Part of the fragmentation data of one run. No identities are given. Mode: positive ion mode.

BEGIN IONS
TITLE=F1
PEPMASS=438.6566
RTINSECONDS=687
136.114 67
185.075 62
186.220 88
188.102 85
214.252 100
216.262 68
239.144 71
242.277 74
271.032 75
271.317 62
303.211 65
316.155 65
369.202 67
395.374 100
END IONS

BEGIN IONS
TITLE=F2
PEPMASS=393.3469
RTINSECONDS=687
144.063 44
149.027 48
158.962 47
226.951 82
237.108 45
259.135 63
268.154 46
271.075 43
280.901 46
319.147 57
355.163 56
362.197 54
391.199 100
393.343 57
END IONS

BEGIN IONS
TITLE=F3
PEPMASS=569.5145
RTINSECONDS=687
158.964 15
188.102 14
226.954 100
249.220 12
270.783 12
282.323 16
294.945 12
362.927 49
363.955 13
430.913 18
432.916 14
530.519 16
537.315 12
566.833 20
END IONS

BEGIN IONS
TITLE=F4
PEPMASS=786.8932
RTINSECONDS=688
122.095 6
226.952 2
718.631 100
718.751 2
719.634 43
719.715 3
719.847 2
720.638 13
740.605 8
741.617 3
END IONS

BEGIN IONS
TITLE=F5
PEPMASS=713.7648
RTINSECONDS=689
167.104 21
183.107 24
236.983 36
261.182 20
283.236 25
283.264 24
348.977 23
349.274 22
389.129 23
497.306 22
508.927 21
711.432 100
711.523 21
711.580 22
END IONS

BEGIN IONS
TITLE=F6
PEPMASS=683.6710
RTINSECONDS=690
150.131 50
161.097 58
161.132 55
171.081 80
226.951 64
246.167 69
344.129 61
345.977 68
419.219 60
478.842 64
501.361 50
598.324 65
613.337 100
681.335 56
END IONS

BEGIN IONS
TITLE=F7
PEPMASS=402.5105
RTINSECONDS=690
105.071 18
109.097 21
129.989 26
132.082 19
133.090 19
150.090 100
184.886 21
195.142 21
226.943 26
336.229 23
357.191 19
400.221 19
400.273 18
400.303 18
END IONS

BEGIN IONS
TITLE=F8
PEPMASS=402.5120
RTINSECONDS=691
129.985 54
148.105 28
150.089 100
158.964 25
194.090 26
197.974 34
226.948 24
227.968 25
257.064 23
265.962 28
372.113 23
399.279 23
400.218 29
400.276 33
END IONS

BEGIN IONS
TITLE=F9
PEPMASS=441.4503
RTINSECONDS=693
173.074 4
214.248 4
226.954 5
287.139 6
313.306 5
333.217 5
377.277 5
399.250 5
438.286 5
438.502 100
438.765 5
439.230 15
439.349 7
439.503 69
END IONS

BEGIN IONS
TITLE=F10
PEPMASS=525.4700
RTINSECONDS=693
90.972 17
158.068 18
243.290 18
254.289 19
275.039 20
285.262 17
303.103 18
314.187 18
329.169 17
447.409 18
522.591 100
523.262 21
523.335 21
523.595 98
END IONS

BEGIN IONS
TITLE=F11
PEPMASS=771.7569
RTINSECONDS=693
158.964 32
226.950 100
247.103 27
251.094 19
281.067 20
291.183 19
329.198 21
339.171 18
401.940 19
431.123 22
498.899 38
554.354 20
634.862 31
704.547 21
END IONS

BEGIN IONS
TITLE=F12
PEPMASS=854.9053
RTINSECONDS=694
361.831 3
362.933 5
423.135 3
425.200 3
442.316 4
717.846 3
718.631 100
718.735 4
719.638 43
720.644 12
769.010 3
808.591 3
851.069 3
852.590 3
END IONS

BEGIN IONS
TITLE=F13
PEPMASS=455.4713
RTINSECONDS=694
168.171 24
254.280 32
256.073 36
287.033 26
320.949 23
372.190 23
376.328 26
385.097 23
412.286 23
422.472 23
452.522 100
453.227 70
453.297 23
453.529 42
END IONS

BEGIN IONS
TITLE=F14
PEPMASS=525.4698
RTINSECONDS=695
108.077 21
186.154 22
211.129 18
227.214 19
245.144 21
254.285 18
388.854 24
437.230 16
522.545 47
522.592 100
522.668 17
523.274 24
523.394 25
523.602 90
END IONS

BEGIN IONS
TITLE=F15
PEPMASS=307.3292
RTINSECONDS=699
48.991 5
169.096 5
217.106 4
305.116 4
305.155 100
305.299 4
END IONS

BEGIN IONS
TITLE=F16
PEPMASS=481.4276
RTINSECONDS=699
166.090 58
167.035 54
209.145 47
213.161 47
279.127 50
307.227 46
317.132 48
395.189 46
435.215 49
441.305 93
441.376 48
442.301 100
462.493 49
463.248 76
END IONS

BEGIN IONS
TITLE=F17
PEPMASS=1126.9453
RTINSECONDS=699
158.963 8
226.163 8
226.950 70
227.959 9
294.936 16
362.924 16
430.913 100
432.920 12
447.133 8
540.077 12
676.269 8
720.648 8
915.818 8
991.768 9
END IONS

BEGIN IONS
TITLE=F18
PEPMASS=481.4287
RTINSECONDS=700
98.982 31
116.052 27
141.127 27
149.039 27
174.933 29
193.107 28
243.133 33
245.091 27
307.251 28
403.355 27
441.302 100
442.300 72
479.275 39
479.508 43
END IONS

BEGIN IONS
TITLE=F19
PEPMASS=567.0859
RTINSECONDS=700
158.961 45
178.118 21
184.889 19
209.188 19
226.946 75
294.936 47
299.166 21
362.930 100
430.908 51
431.912 31
431.955 25
525.365 20
565.331 38
565.382 44
END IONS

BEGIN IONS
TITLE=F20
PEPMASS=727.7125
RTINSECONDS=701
226.950 56
265.964 44
307.221 51
320.871 28
455.305 30
473.312 29
525.826 27
657.370 27
658.364 33
685.440 100
686.424 57
687.429 30
725.471 43
725.553 40
END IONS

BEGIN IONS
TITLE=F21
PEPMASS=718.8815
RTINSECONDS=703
90.976 38
173.075 32
226.948 41
360.217 41
362.951 38
404.927 34
555.304 36
715.430 91
715.504 33
716.389 41
716.428 100
716.553 34
716.797 36
717.022 32
END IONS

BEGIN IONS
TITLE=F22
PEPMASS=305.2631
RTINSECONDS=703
108.932 43
109.102 36
219.143 33
302.136 27
303.104 87
303.133 48
303.142 100
303.190 57
END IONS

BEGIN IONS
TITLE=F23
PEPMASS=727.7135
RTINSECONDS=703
143.033 25
184.883 25
226.953 29
284.803 28
320.868 33
362.942 26
399.282 25
453.323 25
528.855 29
594.899 30
685.428 100
686.443 28
698.975 37
725.428 50
END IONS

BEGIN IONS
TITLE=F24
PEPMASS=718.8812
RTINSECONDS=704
122.099 69
226.954 65
362.928 62
430.907 65
636.368 58
651.750 58
700.611 84
702.881 61
715.435 72
715.778 62
716.487 100
716.607 71
716.802 66
717.088 86
END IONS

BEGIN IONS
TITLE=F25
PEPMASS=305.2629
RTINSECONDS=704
190.167 56
220.814 64
236.981 63
264.733 75
266.172 60
303.103 90
303.146 100
305.265 45
END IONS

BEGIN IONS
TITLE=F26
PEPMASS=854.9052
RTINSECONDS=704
166.060 3
193.119 3
217.106 4
226.960 5
265.956 4
442.315 3
447.893 3
536.406 4
592.846 4
718.633 100
719.635 45
719.835 4
720.639 14
805.996 4
END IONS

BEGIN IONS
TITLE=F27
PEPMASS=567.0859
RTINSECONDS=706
129.987 10
158.964 20
226.953 83
265.959 10
294.939 21
362.927 100
363.935 24
430.917 82
431.932 10
432.915 10
520.454 13
565.335 14
565.354 12
565.370 11
END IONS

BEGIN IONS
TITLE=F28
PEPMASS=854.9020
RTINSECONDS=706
158.966 11
226.948 21
243.948 7
243.979 8
260.098 8
291.226 7
381.749 7
401.238 7
718.633 97
719.638 100
720.644 16
720.705 9
721.524 7
721.625 7
END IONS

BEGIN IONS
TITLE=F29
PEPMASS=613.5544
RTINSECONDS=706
217.098 72
221.087 69
239.109 80
283.268 100
307.232 86
338.987 86
371.233 91
441.328 69
543.400 77
584.379 73
610.192 77
610.373 73
611.193 73
611.414 81
END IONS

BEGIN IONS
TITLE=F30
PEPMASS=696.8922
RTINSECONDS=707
154.980 24
264.268 47
282.279 85
283.279 26
300.289 59
318.308 27
430.914 35
660.640 51
661.621 48
678.637 100
679.647 52
693.475 42
694.484 24
695.389 26
END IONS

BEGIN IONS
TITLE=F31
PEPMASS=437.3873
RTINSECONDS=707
129.987 48
184.887 49
185.880 54
214.254 53
252.876 100
302.098 51
374.263 49
385.379 52
394.407 60
406.723 53
417.218 51
434.179 48
434.208 49
435.210 53
END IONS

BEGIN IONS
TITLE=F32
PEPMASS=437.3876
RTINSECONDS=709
149.022 59
159.118 51
195.128 48
198.186 57
233.033 49
321.145 47
363.160 62
369.267 55
374.062 54
375.202 58
375.268 50
394.397 100
422.362 59
434.705 52
END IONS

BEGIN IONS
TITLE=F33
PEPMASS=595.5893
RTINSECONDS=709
147.059 56
216.924 49
226.951 100
253.887 49
283.314 63
296.334 50
315.119 46
331.171 52
332.177 51
362.921 67
453.335 52
525.282 76
554.454 58
555.445 65
END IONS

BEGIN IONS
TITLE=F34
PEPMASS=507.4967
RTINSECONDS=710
256.271 50
284.294 62
287.148 46
371.161 68
433.256 65
437.238 100
439.156 49
440.491 50
459.218 45
469.331 55
476.309 45
496.820 44
504.509 56
505.328 50
END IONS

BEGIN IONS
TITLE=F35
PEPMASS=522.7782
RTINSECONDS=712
149.093 53
155.146 46
171.066 48
254.282 47
294.324 55
320.864 71
347.171 49
451.187 50
455.316 50
478.535 48
491.483 59
519.577 52
520.290 75
520.585 100
END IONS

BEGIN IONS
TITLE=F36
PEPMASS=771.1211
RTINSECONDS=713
134.090 14
158.963 38
177.111 14
226.951 100
362.921 40
430.917 49
432.930 15
498.904 39
566.891 71
631.176 14
634.874 17
693.924 15
702.451 15
767.525 16
END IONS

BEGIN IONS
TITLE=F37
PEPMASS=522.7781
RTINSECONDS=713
167.151 52
233.104 54
270.313 57
320.868 87
320.932 51
349.194 76
384.762 54
438.143 52
442.309 51
490.310 65
519.306 56
520.326 61
520.575 100
521.254 76
END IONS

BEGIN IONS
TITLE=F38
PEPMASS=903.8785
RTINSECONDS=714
158.966 25
226.951 100
265.958 12
294.940 9
362.926 23
430.911 17
495.585 8
536.261 10
566.887 14
634.879 30
702.858 13
770.852 29
873.087 9
899.832 10
END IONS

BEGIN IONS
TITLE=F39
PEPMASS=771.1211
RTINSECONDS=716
158.964 22
226.949 100
233.172 8
294.944 9
362.925 35
430.914 23
469.920 12
498.910 62
499.906 13
524.041 9
566.890 32
634.873 45
648.702 9
702.857 35
END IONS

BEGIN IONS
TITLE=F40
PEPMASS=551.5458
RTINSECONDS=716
199.085 33
263.066 33
273.125 34
282.313 48
381.143 33
401.932 36
449.289 34
477.288 35
481.259 100
482.378 35
485.394 37
515.306 35
535.333 36
549.376 39
END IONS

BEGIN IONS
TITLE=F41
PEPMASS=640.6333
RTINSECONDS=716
173.085 52
222.960 51
226.947 100
265.965 51
283.273 93
372.957 64
430.909 73
473.200 56
534.583 56
569.319 76
608.375 64
622.684 54
638.210 71
638.687 69
END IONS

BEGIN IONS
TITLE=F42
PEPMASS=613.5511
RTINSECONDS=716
138.065 54
171.995 51
172.115 57
193.118 51
241.092 55
355.072 100
356.081 89
385.155 52
448.858 58
610.575 61
610.651 59
611.179 65
611.326 76
613.543 60
END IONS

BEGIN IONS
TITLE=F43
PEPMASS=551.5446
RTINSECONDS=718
160.101 47
230.930 45
254.283 66
282.316 45
284.296 55
350.946 57
464.512 63
465.249 74
481.262 100
482.266 58
509.549 58
511.376 55
548.570 71
549.358 54
END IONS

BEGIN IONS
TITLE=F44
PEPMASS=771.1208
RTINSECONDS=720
158.963 30
226.950 100
294.932 25
362.922 94
430.909 43
469.933 33
498.901 54
566.887 45
634.878 84
635.874 22
637.890 15
702.863 51
704.855 14
768.557 32
END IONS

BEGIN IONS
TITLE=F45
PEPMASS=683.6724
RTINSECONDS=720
226.949 100
234.036 46
243.120 43
247.192 46
287.100 53
287.147 42
362.917 54
363.923 43
421.225 55
495.281 43
498.896 60
597.316 58
681.374 88
681.411 58
END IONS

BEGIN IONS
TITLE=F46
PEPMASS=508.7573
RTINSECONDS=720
129.982 56
184.888 52
200.103 52
261.224 63
265.961 100
284.282 55
326.832 76
421.227 55
424.158 59
489.999 61
492.553 54
506.555 61
507.158 59
507.209 75
END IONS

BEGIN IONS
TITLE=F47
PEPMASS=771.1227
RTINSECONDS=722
158.965 11
226.950 100
281.932 11
294.940 12
362.924 22
430.912 21
469.921 14
498.906 19
566.894 21
634.878 38
702.855 17
704.618 9
767.546 11
769.464 13
END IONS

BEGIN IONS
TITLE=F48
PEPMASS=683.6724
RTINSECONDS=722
122.096 58
209.035 60
226.950 100
270.976 59
309.119 70
320.867 65
367.903 57
548.981 57
613.328 99
614.350 81
615.339 62
641.649 62
673.878 63
681.465 58
END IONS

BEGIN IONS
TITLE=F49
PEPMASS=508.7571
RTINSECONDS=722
171.062 48
200.954 52
227.259 55
282.316 62
352.905 49
375.699 48
437.230 68
438.250 100
441.305 74
445.380 53
446.977 47
471.108 51
491.326 52
507.195 92
END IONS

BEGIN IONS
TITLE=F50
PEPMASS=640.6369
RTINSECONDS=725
137.108 63
200.091 68
226.948 83
236.976 61
255.235 67
265.958 69
362.932 100
435.961 67
437.882 73
477.104 67
595.332 64
637.390 87
637.401 76
638.802 65
END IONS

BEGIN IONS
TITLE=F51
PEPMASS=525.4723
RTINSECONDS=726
129.984 16
268.310 15
270.278 14
299.305 15
333.112 15
388.855 18
455.336 15
476.961 17
492.551 15
522.561 37
522.597 100
523.315 24
523.565 29
523.598 60
END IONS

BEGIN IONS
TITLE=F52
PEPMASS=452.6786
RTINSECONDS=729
141.125 59
149.026 100
180.084 76
197.994 68
217.107 62
228.268 72
252.973 73
367.077 62
402.745 70
413.270 65
421.733 61
433.409 77
450.208 73
450.295 61
END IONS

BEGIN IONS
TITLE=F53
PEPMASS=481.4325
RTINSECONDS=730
133.087 40
158.966 55
188.989 46
211.003 50
221.971 37
242.285 37
265.974 47
277.959 38
417.227 39
420.329 38
438.472 63
441.291 100
478.983 42
479.260 59
END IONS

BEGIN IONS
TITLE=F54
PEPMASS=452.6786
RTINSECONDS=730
226.949 84
228.273 92
233.849 70
261.132 72
302.164 72
383.262 100
385.150 68
412.966 100
449.451 80
450.160 86
END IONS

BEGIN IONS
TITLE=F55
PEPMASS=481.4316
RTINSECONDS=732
143.070 26
212.239 24
228.239 20
232.983 21
259.111 28
309.992 27
311.216 26
329.161 21
413.235 24
438.462 26
441.293 100
478.324 23
479.242 31
479.291 24
END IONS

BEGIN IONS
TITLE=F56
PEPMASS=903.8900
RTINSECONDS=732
158.962 25
226.952 100
252.884 13
342.272 10
362.925 39
363.935 10
430.909 24
498.894 17
566.892 12
634.874 25
702.862 15
703.040 11
770.852 24
834.307 10
END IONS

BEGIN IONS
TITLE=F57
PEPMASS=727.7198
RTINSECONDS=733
158.967 61
199.089 53
226.949 88
309.280 52
318.924 52
345.008 64
362.924 61
657.368 76
658.397 57
685.434 100
685.492 55
687.438 85
725.417 61
725.536 68
END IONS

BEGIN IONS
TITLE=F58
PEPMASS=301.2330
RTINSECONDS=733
185.880 59
189.163 45
207.173 100
232.975 79
233.016 62
236.916 56
253.219 46
283.164 51
299.124 65
301.229 76
END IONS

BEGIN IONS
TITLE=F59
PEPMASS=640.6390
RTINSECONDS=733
47.992 56
123.099 46
158.967 52
159.964 53
171.058 50
197.974 54
311.300 81
313.300 48
553.296 53
569.313 100
570.471 49
606.389 50
638.305 48
638.592 66
END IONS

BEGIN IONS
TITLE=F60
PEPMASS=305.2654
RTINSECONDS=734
124.082 28
155.179 27
219.862 28
231.131 31
267.159 42
277.150 29
278.300 31
303.101 100
303.134 54
303.199 54
END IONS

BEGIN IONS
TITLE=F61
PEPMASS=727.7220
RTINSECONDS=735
153.819 45
158.969 37
287.081 38
308.222 38
342.209 41
526.820 46
658.362 39
668.751 42
671.753 50
685.430 100
686.437 82
687.443 49
696.964 40
725.483 45
END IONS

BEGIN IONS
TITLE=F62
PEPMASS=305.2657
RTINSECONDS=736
90.871 23
129.986 24
171.064 20
231.047 27
231.177 23
263.020 27
265.941 22
269.167 24
284.733 34
286.287 26
289.250 22
303.104 100
303.138 87
303.187 23
END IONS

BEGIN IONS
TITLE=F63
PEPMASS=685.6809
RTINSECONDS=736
137.134 9
207.034 10
215.142 8
226.950 13
265.966 13
271.079 9
348.964 9
356.065 9
452.955 9
583.405 8
615.359 10
652.587 8
683.434 100
683.549 12
END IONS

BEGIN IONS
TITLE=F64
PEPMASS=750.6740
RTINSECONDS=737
158.960 9
226.951 13
430.918 9
495.583 8
653.345 7
683.425 10
693.351 9
709.381 100
710.384 45
711.383 44
712.389 19
713.370 6
748.402 6
748.521 7
END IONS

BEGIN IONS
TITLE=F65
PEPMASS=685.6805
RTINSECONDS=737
155.951 5
158.966 8
226.949 22
271.142 5
285.002 5
349.068 5
429.087 13
484.939 5
545.455 5
651.419 5
656.410 6
665.462 6
682.415 13
683.433 100
END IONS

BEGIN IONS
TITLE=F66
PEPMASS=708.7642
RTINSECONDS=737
158.962 6
439.202 27
440.204 21
495.265 100
496.269 35
551.326 55
552.336 23
553.333 7
607.392 18
608.396 11
663.452 84
664.458 27
665.456 11
706.494 12
END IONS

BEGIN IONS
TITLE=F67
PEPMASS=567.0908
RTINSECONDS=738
90.975 14
158.962 78
226.951 100
268.297 16
294.941 34
295.949 19
362.925 98
430.916 78
476.982 16
522.559 17
523.570 31
529.807 14
564.353 15
565.339 20
END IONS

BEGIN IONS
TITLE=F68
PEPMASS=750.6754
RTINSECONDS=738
147.115 4
685.429 9
686.437 4
693.347 7
695.341 5
709.380 100
709.804 4
710.381 42
711.379 40
712.380 25
713.380 10
746.842 10
747.862 7
748.835 4
END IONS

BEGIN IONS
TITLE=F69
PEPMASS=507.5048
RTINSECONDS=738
228.234 51
265.954 92
283.124 51
286.795 48
381.186 48
437.238 100
441.299 88
462.250 48
499.413 52
505.268 50
505.340 67
505.506 75
505.760 50
507.502 52
END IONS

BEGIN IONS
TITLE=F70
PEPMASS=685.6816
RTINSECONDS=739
227.007 13
683.600 100
END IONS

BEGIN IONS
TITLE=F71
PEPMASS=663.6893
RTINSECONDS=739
257.026 8
284.219 11
307.180 8
311.373 13
363.013 22
383.232 25
429.039 8
439.313 39
495.386 100
496.389 12
551.461 10
552.461 15
608.538 20
661.644 13
END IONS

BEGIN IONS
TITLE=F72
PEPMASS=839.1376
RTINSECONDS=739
159.001 15
173.119 100
174.122 15
174.172 13
176.179 13
227.007 83
295.009 15
363.014 24
431.015 14
499.022 18
567.026 30
568.049 11
635.028 17
771.037 14
END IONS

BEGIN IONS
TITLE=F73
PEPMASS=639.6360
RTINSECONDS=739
199.139 38
227.004 46
271.225 26
283.335 27
296.009 27
342.905 26
473.341 29
488.390 33
569.450 100
571.475 29
574.679 26
605.060 29
628.657 32
637.630 29
END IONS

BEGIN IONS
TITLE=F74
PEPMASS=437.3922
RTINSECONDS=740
184.980 58
207.812 76
231.099 66
273.195 77
281.975 76
301.351 77
315.247 74
317.367 73
321.024 97
371.354 73
373.438 60
404.949 73
434.508 100
435.469 79
END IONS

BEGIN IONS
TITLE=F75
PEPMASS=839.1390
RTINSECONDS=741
159.039 15
173.163 100
174.166 18
174.207 5
175.212 8
227.062 58
266.101 6
363.103 13
431.125 15
567.167 13
635.182 10
685.763 6
703.205 15
771.860 6
END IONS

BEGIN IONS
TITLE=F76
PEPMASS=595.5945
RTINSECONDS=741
147.163 28
227.064 73
295.094 29
363.113 48
365.276 28
464.747 44
506.813 30
525.543 100
526.545 44
539.881 29
563.110 29
564.126 28
577.911 29
593.467 31
END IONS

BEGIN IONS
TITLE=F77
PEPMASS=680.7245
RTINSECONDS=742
227.064 6
429.301 7
439.421 31
495.510 93
496.513 25
497.518 7
551.598 34
552.605 10
607.692 21
608.694 5
613.658 7
663.782 100
664.786 52
665.788 8
END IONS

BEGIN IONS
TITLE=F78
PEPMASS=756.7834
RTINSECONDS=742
94.111 27
202.052 11
227.062 18
424.967 12
439.422 13
684.796 13
685.771 92
686.777 63
687.778 27
711.728 47
712.734 100
713.740 72
714.737 29
754.800 11
END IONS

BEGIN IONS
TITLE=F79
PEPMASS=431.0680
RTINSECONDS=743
130.018 8
159.003 24
226.939 6
227.006 100
228.013 7
295.007 8
311.374 6
313.033 6
329.202 7
365.286 8
385.287 7
428.393 7
429.276 15
429.418 15
END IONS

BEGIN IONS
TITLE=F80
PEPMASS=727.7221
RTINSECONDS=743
685.605 100
686.608 50
687.610 12
688.612 2
END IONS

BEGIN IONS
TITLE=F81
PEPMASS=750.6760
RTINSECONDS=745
685.432 3
693.350 5
709.382 100
710.384 39
711.381 47
712.384 17
713.389 3
END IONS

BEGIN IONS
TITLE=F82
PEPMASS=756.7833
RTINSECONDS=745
94.064 6
226.953 6
265.971 7
352.911 6
498.924 4
685.432 23
686.450 14
696.352 9
710.372 5
711.376 30
712.383 100
713.387 34
714.389 15
753.419 5
END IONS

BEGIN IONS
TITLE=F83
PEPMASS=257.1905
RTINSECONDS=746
120.990 85
188.129 69
195.766 79
214.177 67
245.127 100
END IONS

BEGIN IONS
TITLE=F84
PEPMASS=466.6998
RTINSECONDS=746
108.085 33
158.965 29
197.971 26
226.950 42
243.128 33
265.962 87
270.327 31
329.120 26
463.280 46
463.778 100
464.275 63
464.305 46
464.769 27
465.180 27
END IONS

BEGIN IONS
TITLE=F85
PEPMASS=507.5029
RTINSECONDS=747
221.136 50
226.957 100
229.112 54
254.142 65
265.955 72
284.327 50
304.977 51
411.218 50
424.168 51
437.238 57
441.254 47
464.520 48
504.379 64
505.328 51
END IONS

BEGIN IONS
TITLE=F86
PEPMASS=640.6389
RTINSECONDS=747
122.093 77
123.100 39
142.061 55
162.019 39
197.975 38
259.136 43
362.924 58
457.254 40
569.315 100
570.305 54
573.400 36
592.291 40
638.617 40
638.947 41
END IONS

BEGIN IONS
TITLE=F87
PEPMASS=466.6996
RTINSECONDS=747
129.986 61
207.028 47
226.950 58
242.280 94
254.300 49
293.174 56
397.035 64
449.215 60
463.300 67
463.782 100
464.168 53
464.232 61
464.305 89
464.539 53
END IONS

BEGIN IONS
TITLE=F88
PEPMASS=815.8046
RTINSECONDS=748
150.028 13
150.126 100
151.129 17
152.984 12
157.111 12
174.937 15
226.949 36
281.947 14
295.951 15
430.912 36
439.235 15
583.891 15
745.409 17
812.704 14
END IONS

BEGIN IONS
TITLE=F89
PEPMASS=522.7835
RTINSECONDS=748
122.093 48
133.103 66
188.101 53
215.089 53
226.950 67
245.115 69
254.281 49
442.294 48
475.922 51
485.098 53
495.295 49
519.294 56
519.825 52
520.580 100
END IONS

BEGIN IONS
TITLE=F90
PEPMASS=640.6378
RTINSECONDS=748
108.079 37
216.920 40
226.946 40
255.228 47
283.269 49
301.010 38
362.919 41
430.910 39
437.831 38
504.849 39
569.330 100
570.325 39
573.276 42
615.355 39
END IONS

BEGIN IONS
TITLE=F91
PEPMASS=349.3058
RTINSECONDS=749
106.061 35
217.090 34
219.117 48
275.322 36
284.224 51
302.210 34
313.196 38
346.308 47
347.131 100
347.170 64
347.342 38
END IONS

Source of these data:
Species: Cyanobacteria
Acquired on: maXis
Preparation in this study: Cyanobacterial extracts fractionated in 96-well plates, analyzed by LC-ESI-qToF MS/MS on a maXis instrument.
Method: LC-ESI-qToF MS/MS, maXis
Title: Cyanobacteria
MassIVE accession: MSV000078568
